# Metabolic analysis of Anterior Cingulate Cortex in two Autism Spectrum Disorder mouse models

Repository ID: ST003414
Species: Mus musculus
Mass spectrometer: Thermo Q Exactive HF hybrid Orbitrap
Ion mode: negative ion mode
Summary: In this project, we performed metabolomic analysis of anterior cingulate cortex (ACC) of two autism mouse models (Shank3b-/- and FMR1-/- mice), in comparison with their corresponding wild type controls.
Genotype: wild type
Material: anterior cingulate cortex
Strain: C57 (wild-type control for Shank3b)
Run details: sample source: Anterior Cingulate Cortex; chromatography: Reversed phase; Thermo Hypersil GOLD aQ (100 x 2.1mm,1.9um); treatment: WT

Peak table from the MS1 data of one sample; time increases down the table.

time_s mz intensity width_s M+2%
790 313.0795 1.1e6 4 -
790 304.0534 5.4e5 116 -
790 145.0298 3.0e5 213 -
790 314.0789 2.1e5 4 -
790 116.9528 1.3e5 7 -
790 457.3194 1.2e5 5 -
790 473.2201 1.1e5 7 -
790 297.0480 4.7e5 4 -
790 289.0320 2.1e5 113 -
790 315.0760 1.4e5 4 -
790 309.2081 1.6e5 4 -
790 279.0464 1.4e5 104 -
790 287.2236 1.4e5 4 -
791 243.1971 6.4e5 3 -
791 431.2452 4.0e5 4 -
791 115.8993 2.3e5 3 -
791 150.0240 2.0e5 130 -
791 116.9069 1.3e5 4 -
792 218.8529 3.1e5 114 -
792 308.0415 2.8e5 98 -
792 381.0805 1.2e5 6 -
793 197.1552 8.7e5 4 -
793 316.7798 7.6e5 108 -
793 384.3129 7.1e5 6 -
793 319.0653 2.3e5 112 -
793 314.7854 1.4e5 105 -
794 274.8770 2.1e5 108 -
794 263.1660 1.1e5 4 -
794 290.0311 1.2e5 89 -
794 303.1825 1.1e5 21 -
794 257.2129 1.2e5 4 -
795 255.1973 3.5e5 4 -
795 115.9231 2.4e5 3 -
795 116.9311 2.1e5 4 -
795 345.1505 2.1e5 4 -
795 349.0566 1.5e5 109 -
795 381.0754 1.2e5 7 -
795 307.1593 1.2e5 3 -
795 325.1695 1.3e5 4 -
796 115.9431 2.6e5 5 -
796 350.0528 1.7e5 100 -
796 381.3430 1.0e5 7 -
796 335.1916 1.9e5 5 -
797 296.2238 2.4e5 13 -
797 115.8994 2.4e5 3 -
797 116.9069 1.3e5 3 -
797 115.9162 1.3e5 2 -
797 325.2393 1.2e5 6 -
797 383.2208 2.6e5 9 -
797 242.8506 2.6e5 110 -
797 538.2591 1.4e5 5 -
797 330.2083 1.2e5 3 -
798 308.2240 1.2e5 13 -
798 330.0497 1.0e5 21 -
798 229.1815 2.6e5 4 -
798 159.0454 1.1e5 94 -
798 116.9529 1.0e5 2 -
798 372.2765 4.2e5 5 -
798 190.0753 3.6e5 89 -
799 374.2922 4.8e5 5 -
799 312.2555 1.7e5 5 -
799 297.2079 1.4e5 23 -
799 292.2291 5.1e5 14 -
799 115.8981 2.8e5 10 -
799 116.9058 1.5e5 29 -
799 279.1973 1.5e5 4 -
799 314.2709 1.4e5 4 -
799 381.0809 1.4e5 3 -
799 285.2079 1.1e6 3 -
800 415.2618 1.3e5 3 -
800 115.9438 2.9e5 7 -
800 317.7800 2.6e5 112 -
800 352.2500 2.3e5 8 -
800 283.1381 2.3e5 4 -
800 256.1925 1.9e5 3 -
800 116.9515 1.6e5 6 -
800 341.1802 1.3e5 3 -
800 175.0632 1.1e5 81 -
801 131.0141 6.8e5 245 -
801 386.3286 3.6e5 7 -
801 247.1710 1.8e5 4 -
801 287.2236 1.0e6 3 -
801 196.0265 2.3e5 127 -
801 293.2323 1.2e5 13 -
802 341.2131 9.2e5 4 -
802 516.2743 1.2e5 5 -
802 351.1854 1.0e5 3 -
802 335.2236 8.6e5 4 -
802 540.2746 2.8e5 7 -
803 383.2208 3.0e5 6 -
803 267.1972 3.6e5 4 -
803 257.2129 1.5e5 3 -
803 282.2527 1.1e5 93 -
804 598.3474 2.5e5 4 -
804 309.0380 1.7e5 91 -
804 281.2130 1.1e5 7 -
804 115.9240 3.2e5 1 -
804 116.9317 1.9e5 2 -
804 293.2131 1.1e6 6 -
804 381.0719 1.0e5 6 -
